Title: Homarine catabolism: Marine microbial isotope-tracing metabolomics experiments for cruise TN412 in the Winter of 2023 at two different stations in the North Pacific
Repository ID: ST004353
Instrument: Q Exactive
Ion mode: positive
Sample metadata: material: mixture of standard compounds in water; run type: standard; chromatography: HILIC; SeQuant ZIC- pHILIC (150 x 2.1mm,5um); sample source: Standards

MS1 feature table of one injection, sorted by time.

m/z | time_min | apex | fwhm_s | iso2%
318.971 | 13.40 | 3.6e4 | 5 | -
193.028 | 13.40 | 2.7e4 | 13 | -
219.989 | 13.42 | 7.5e4 | 6 | -
331.001 | 13.42 | 6.6e4 | 6 | -
352.982 | 13.42 | 3.8e4 | 8 | -
259.982 | 13.42 | 3.2e4 | 6 | -
218.955 | 13.42 | 3.0e4 | 5 | -
355.934 | 13.47 | 2.7e4 | 57 | -
211.038 | 13.48 | 6.8e4 | 12 | -
233.020 | 13.48 | 5.7e4 | 12 | -
230.973 | 13.48 | 4.5e4 | 8 | -
60.058 | 13.48 | 4.2e4 | 7 | -
255.002 | 13.48 | 3.7e4 | 10 | -
210.025 | 13.48 | 2.8e4 | 10 | -
358.996 | 13.50 | 1.1e5 | 9 | -
247.984 | 13.50 | 9.0e4 | 11 | -
232.007 | 13.50 | 8.0e4 | 11 | -
226.002 | 13.50 | 6.5e4 | 9 | -
137.984 | 13.50 | 5.8e4 | 7 | -
251.052 | 13.50 | 5.4e4 | 10 | -
402.081 | 13.50 | 4.3e4 | 10 | -
378.028 | 13.50 | 3.2e4 | 7 | -
358.984 | 13.50 | 2.9e4 | 12 | -
394.006 | 13.50 | 2.7e4 | 7 | -
212.975 | 13.51 | 2.2e5 | 11 | -
206.967 | 13.51 | 6.1e4 | 10 | -
246.950 | 13.51 | 5.9e4 | 12 | -
267.029 | 13.51 | 5.4e4 | 10 | -
112.051 | 13.51 | 3.0e4 | 31 | -
271.999 | 13.51 | 2.9e4 | 10 | -
380.978 | 13.53 | 3.8e4 | 8 | -
112.174 | 13.53 | 2.7e4 | 16 | -
260.124 | 13.55 | 1.3e5 | 11 | -
252.967 | 13.55 | 5.2e4 | 11 | -
270.965 | 13.55 | 3.2e4 | 12 | -
112.051 | 13.55 | 3.1e4 | 26 | -
300.117 | 13.56 | 1.1e5 | 10 | -
77.039 | 13.58 | 3.8e4 | 11 | -
200.968 | 13.59 | 5.1e4 | 47 | -
136.950 | 13.61 | 4.3e4 | 11 | -
351.938 | 13.63 | 3.6e4 | 17 | -
130.933 | 13.63 | 3.3e4 | 17 | -
241.004 | 13.63 | 2.7e4 | 22 | -
338.181 | 13.64 | 2.1e5 | 10 | -
62.982 | 13.64 | 2.0e5 | 16 | -
110.072 | 13.64 | 1.9e5 | 5 | -
105.111 | 13.64 | 1.2e5 | 6 | -
257.968 | 13.64 | 2.9e4 | 26 | -
337.087 | 13.66 | 1.0e5 | 9 | -
354.176 | 13.66 | 8.4e4 | 12 | -
295.101 | 13.66 | 4.1e4 | 10 | -
211.058 | 13.66 | 4.1e4 | 10 | -
210.930 | 13.66 | 3.8e4 | 54 | -
197.009 | 13.66 | 3.6e4 | 18 | -
60.058 | 13.66 | 3.5e4 | 10 | -
144.928 | 13.69 | 1.3e5 | 17 | -
331.079 | 13.69 | 7.9e4 | 10 | -
359.069 | 13.69 | 4.6e4 | 10 | -
275.112 | 13.69 | 3.7e4 | 6 | -
353.052 | 13.69 | 3.6e4 | 7 | -
381.051 | 13.69 | 2.9e4 | 5 | -
171.065 | 13.71 | 5.5e4 | 8 | -
351.176 | 13.71 | 4.8e4 | 10 | -
290.034 | 13.71 | 3.7e4 | 12 | -
280.984 | 13.71 | 2.9e4 | 38 | -
218.895 | 13.71 | 2.7e4 | 12 | -
452.881 | 13.71 | 2.6e4 | 42 | -
164.067 | 13.72 | 1.7e5 | 56 | -
202.922 | 13.72 | 1.4e5 | 17 | -
137.984 | 13.72 | 1.1e5 | 21 | -
208.935 | 13.72 | 8.5e4 | 33 | -
203.956 | 13.72 | 6.4e4 | 13 | -
222.950 | 13.72 | 3.5e4 | 13 | -
220.920 | 13.72 | 3.3e4 | 13 | -
186.944 | 13.74 | 1.2e5 | 18 | -
122.007 | 13.74 | 1.1e5 | 26 | -
120.972 | 13.74 | 1.1e5 | 20 | -
78.956 | 13.74 | 3.7e4 | 31 | -
124.041 | 13.75 | 7.1e4 | 108 | -
294.952 | 13.75 | 6.8e4 | 73 | -
164.971 | 13.75 | 4.4e4 | 50 | -
226.937 | 13.75 | 3.9e4 | 19 | -
304.248 | 13.75 | 2.9e4 | 60 | -
186.953 | 13.77 | 7.3e4 | 56 | -
168.946 | 13.77 | 7.0e4 | 19 | -
234.918 | 13.77 | 6.3e4 | 16 | -
195.975 | 13.77 | 3.0e4 | 12 | -
304.937 | 13.77 | 2.9e4 | 22 | -
378.901 | 13.77 | 2.7e4 | 44 | -
273.960 | 13.79 | 3.3e4 | 23 | -
169.122 | 13.79 | 3.3e4 | 4 | -
60.058 | 13.80 | 3.5e4 | 8 | -
94.046 | 13.80 | 3.0e4 | 28 | -
326.983 | 13.82 | 7.2e4 | 11 | -
408.058 | 13.82 | 2.6e4 | 5 | -
386.076 | 13.83 | 4.3e4 | 12 | -
380.191 | 13.83 | 3.6e4 | 11 | -
364.982 | 13.83 | 2.7e4 | 13 | -
540.173 | 13.85 | 8.1e4 | 10 | -
284.022 | 13.85 | 6.8e4 | 11 | -
